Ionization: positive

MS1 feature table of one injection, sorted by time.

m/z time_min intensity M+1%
185.990 1.40 3.9e1 -
150.059 1.41 7.6e1 -
140.996 1.42 1.5e2 -
381.845 1.42 3.4e1 -
297.085 1.43 8.0e1 -
281.051 1.43 5.5e1 -
233.062 1.43 5.3e1 -
116.954 1.43 4.8e1 -
380.843 1.43 4.5e1 -
149.938 1.43 4.4e1 -
125.966 1.44 4.2e1 -
340.080 1.45 7.5e1 -
186.980 1.45 1.4e2 -
287.973 1.46 5.5e1 -
440.989 1.46 4.9e1 -
382.838 1.46 4.4e1 -
482.113 1.47 4.5e1 -
204.964 1.47 3.6e1 -
291.972 1.48 8.2e1 -
440.984 1.48 4.7e1 -
201.970 1.49 5.3e1 -
100.508 1.49 5.2e1 -
294.962 1.50 6.3e1 -
129.019 1.50 4.5e1 -
384.840 1.50 3.6e1 -
125.971 1.51 5.5e1 -
281.055 1.52 5.3e1 -
383.845 1.52 3.9e1 -
277.033 1.56 6.5e1 -
378.978 1.56 6.1e1 -
229.971 1.56 5.0e1 -
361.955 1.56 4.7e1 -
245.008 1.56 3.5e1 -
214.971 1.57 5.1e1 -
229.033 1.57 4.1e1 -
495.974 1.58 1.1e2 -
476.003 1.58 5.4e1 -
223.065 1.58 3.6e1 -
411.010 1.59 8.8e1 -
452.844 1.59 5.3e1 -
454.847 1.59 5.0e1 -
178.034 1.59 4.3e1 -
414.019 1.59 4.3e1 -
183.963 1.59 4.1e1 -
358.100 1.59 3.7e1 -
491.975 1.60 7.2e1 -
196.047 1.60 6.4e1 -
178.038 1.60 3.8e1 -
261.061 1.60 3.5e1 -
297.083 1.61 8.0e1 -
281.051 1.61 5.3e1 -
171.971 1.61 4.3e1 -
453.845 1.61 4.2e1 -
146.065 1.61 3.5e1 -
255.993 1.62 8.3e1 -
454.855 1.62 4.4e1 -
187.940 1.62 4.1e1 -
130.049 1.62 4.1e1 -
185.973 1.62 1.0e2 -
258.986 1.62 6.2e1 -
223.063 1.64 3.6e1 -
169.975 1.65 1.1e2 -
326.968 1.67 1.3e2 -
231.975 1.67 9.7e1 -
216.962 1.67 4.9e1 -
217.958 1.67 4.9e1 -
224.973 1.67 8.2e1 -
298.086 1.67 3.9e1 -
252.971 1.68 1.1e2 -
455.846 1.68 4.2e1 -
214.968 1.69 6.3e1 -
450.845 1.69 5.9e1 -
183.965 1.69 4.5e1 -
281.053 1.70 5.8e1 -
223.975 1.70 4.5e1 -
277.035 1.71 4.6e1 -
116.953 1.73 4.3e1 -
147.942 1.73 7.0e1 -
142.994 1.73 6.6e1 -
382.843 1.75 4.3e1 -
384.842 1.75 3.6e1 -
270.099 1.76 1.3e2 -
124.041 1.77 6.2e1 -
380.845 1.77 4.6e1 -
411.039 1.77 4.2e1 -
213.968 1.80 8.8e1 -
138.980 1.80 6.1e1 -
154.968 1.82 8.3e1 -
147.936 1.82 5.4e1 -
311.030 1.82 3.9e1 -
165.056 1.83 5.7e1 -
101.019 1.84 6.6e1 -
130.968 1.84 4.5e1 -
241.152 1.84 3.7e1 -
182.082 1.84 1.3e2 -
215.977 1.84 1.3e2 -
307.076 1.84 4.6e1 -
173.990 1.84 3.7e1 -
178.991 1.84 3.5e1 -
171.991 1.85 7.1e1 -
217.966 1.86 8.3e1 -
166.074 1.87 4.6e1 -
138.977 1.88 7.2e1 -
185.990 1.88 4.1e1 -
384.838 1.89 3.9e1 -
241.156 1.90 3.6e1 28
133.106 1.91 3.5e1 -
383.847 1.92 4.1e1 -
114.960 1.93 8.6e1 -
128.953 1.95 6.7e1 -
149.934 1.95 5.1e1 -
281.054 1.95 4.3e1 -
125.968 1.96 6.0e1 -
137.965 1.96 6.0e1 -
507.992 1.96 5.6e1 -
383.835 1.96 3.6e1 -
384.842 1.97 4.6e1 -
381.843 1.98 3.6e1 -
116.954 2.00 3.7e1 -
178.994 2.00 3.7e1 -
384.837 2.01 4.4e1 -
130.969 2.02 3.5e1 -
139.989 2.03 9.1e1 -
147.935 2.03 5.3e1 -
140.035 2.03 4.7e1 -
140.953 2.04 7.0e1 -
133.975 2.05 4.4e1 -
117.961 2.06 1.3e2 -
138.979 2.06 7.9e1 -
100.012 2.06 4.5e1 -
101.508 2.06 3.9e1 -
297.084 2.07 5.6e1 -
128.954 2.07 5.3e1 -
386.845 2.08 3.4e1 -
125.966 2.09 4.6e1 -
382.845 2.10 4.7e1 -
380.836 2.10 3.8e1 -
149.025 2.10 3.6e1 -
130.967 2.11 5.8e1 -
180.090 2.11 9.9e1 -
342.143 2.11 8.5e1 -
177.055 2.11 3.6e1 -
342.139 2.12 7.9e1 -
380.844 2.13 4.5e1 -
331.931 2.14 1.2e2 -
524.953 2.14 1.1e2 -
282.937 2.14 7.6e1 -
168.967 2.14 4.8e1 -
371.906 2.14 4.0e1 -
258.939 2.15 1.1e2 -
199.926 2.15 9.2e1 -
423.936 2.15 8.8e1 -
285.902 2.15 5.8e1 -
452.048 2.15 4.4e1 -
481.821 2.15 4.0e1 -
232.480 2.15 4.0e1 -
385.940 2.16 1.4e2 -
366.962 2.16 1.2e2 -
507.965 2.16 1.0e2 -
287.902 2.16 9.7e1 -
379.932 2.16 9.2e1 -
399.928 2.16 8.9e1 -
311.965 2.16 8.5e1 -
525.939 2.16 8.5e1 41
450.051 2.16 7.7e1 -
427.929 2.16 5.8e1 -
501.860 2.16 5.2e1 -
353.931 2.16 4.8e1 -
627.823 2.16 4.7e1 -
109.983 2.16 4.6e1 -
178.989 2.16 4.6e1 -
483.922 2.16 4.4e1 -
473.930 2.16 4.4e1 -
212.936 2.16 3.9e1 -
289.900 2.16 3.8e1 -
126.981 2.16 3.5e1 -
310.964 2.16 1.5e2 -
289.017 2.16 1.4e2 -
372.904 2.16 1.4e2 25
143.112 2.16 1.4e2 -
341.925 2.16 1.4e2 -
481.930 2.16 1.1e2 -
301.977 2.16 1.1e2 33
235.007 2.16 8.9e1 -
283.014 2.16 7.0e1 -
281.900 2.16 6.3e1 -
486.848 2.16 5.3e1 -
242.463 2.16 5.3e1 -
143.358 2.16 5.2e1 -
408.889 2.16 4.6e1 -
483.812 2.16 4.1e1 -
424.914 2.16 4.1e1 -
508.975 2.16 4.0e1 -
580.794 2.16 3.6e1 -
215.463 2.17 1.5e2 -
376.899 2.17 1.3e2 -
335.921 2.17 1.3e2 -
290.929 2.17 8.1e1 -
515.906 2.17 7.6e1 -
170.966 2.17 7.5e1 -
